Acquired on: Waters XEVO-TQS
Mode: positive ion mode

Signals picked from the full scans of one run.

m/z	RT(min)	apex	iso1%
685.155	8.73	1.1e7	-
180.791	8.75	1.5e7	-
181.303	8.75	1.3e7	-
334.692	8.75	1.2e7	-
445.757	8.75	1.2e7	-
343.718	8.77	1.0e7	-
665.824	8.79	1.5e7	-
322.913	8.79	1.0e7	-
666.400	8.80	1.6e7	-
487.301	8.80	1.0e7	-
797.871	8.80	9.9e6	-
665.888	8.82	1.5e7	-
267.410	8.82	1.1e7	-
326.818	8.82	9.9e6	-
666.336	8.84	1.6e7	-
150.381	8.84	1.3e7	-
322.721	8.84	1.1e7	-
798.319	8.86	1.3e7	-
798.383	8.86	1.3e7	-
685.283	8.86	9.5e6	-
149.804	8.87	1.5e7	-
754.090	8.87	1.4e7	-
710.182	8.87	1.4e7	-
533.645	8.87	1.1e7	-
797.935	8.89	1.2e7	-
401.843	8.89	1.1e7	-
621.722	8.91	1.3e7	-
117.857	8.91	1.3e7	-
621.658	8.93	1.2e7	-
683.426	8.93	9.7e6	-
621.786	8.96	1.6e7	-
180.663	8.98	1.3e7	-
754.410	8.98	1.2e7	-
751.146	9.03	1.4e7	-
324.385	9.07	1.3e7	-
234.120	9.10	1.6e7	-
235.720	9.10	1.6e7	-
324.449	9.10	1.6e7	-
322.785	9.10	1.3e7	-
402.099	9.12	1.3e7	-
750.570	9.12	1.3e7	-
325.025	9.14	1.5e7	-
750.954	9.16	1.6e7	-
322.721	9.16	1.4e7	-
322.656	9.16	1.4e7	-
343.846	9.21	1.4e7	-
305.628	9.21	1.4e7	-
387.952	9.26	1.5e7	-
358.569	9.54	1.5e7	-
268.306	9.56	1.6e7	-
240.010	9.65	1.4e7	-
761.771	9.67	1.5e7	-
571.667	9.76	1.6e7	-
362.730	9.81	1.4e7	-
798.767	9.83	1.4e7	-
516.618	9.84	1.5e7	-
687.779	9.90	1.3e7	-
537.357	9.97	1.5e7	-
687.459	10.00	1.6e7	-
848.948	10.25	1.6e7	-
687.395	10.57	1.5e7	-
326.369	10.85	1.6e7	-
402.291	10.88	1.6e7	-
387.760	10.94	1.6e7	-
834.930	10.96	1.5e7	-
570.771	11.04	1.6e7	-
761.131	11.04	1.6e7	-
834.738	11.04	1.5e7	-
268.178	11.15	1.5e7	-
326.241	11.15	1.5e7	-
326.369	11.24	1.5e7	-
535.373	11.26	1.6e7	-
613.337	11.27	1.6e7	-
460.543	11.27	1.6e7	-
487.941	11.36	1.6e7	-
268.242	11.40	1.5e7	-
460.608	11.41	1.6e7	-
326.305	11.43	1.5e7	-
326.177	11.52	1.4e7	-
485.700	11.57	1.5e7	-
402.227	11.59	1.6e7	-
613.273	11.59	1.5e7	-
268.178	11.61	1.5e7	-
326.305	11.64	1.4e7	-
305.692	11.70	1.2e7	-
402.099	11.73	1.6e7	-
402.163	11.78	1.6e7	-
760.683	11.78	1.5e7	-
541.902	11.78	1.5e7	-
542.670	11.78	1.3e7	-
613.273	11.82	1.4e7	-
571.411	11.82	1.3e7	-
334.756	11.84	1.5e7	-
268.178	11.94	1.4e7	-
268.114	11.98	1.5e7	-
487.941	12.00	1.5e7	-
516.746	12.00	1.4e7	-
535.373	12.01	1.4e7	-
542.670	12.03	1.3e7	-
326.498	12.05	1.3e7	-
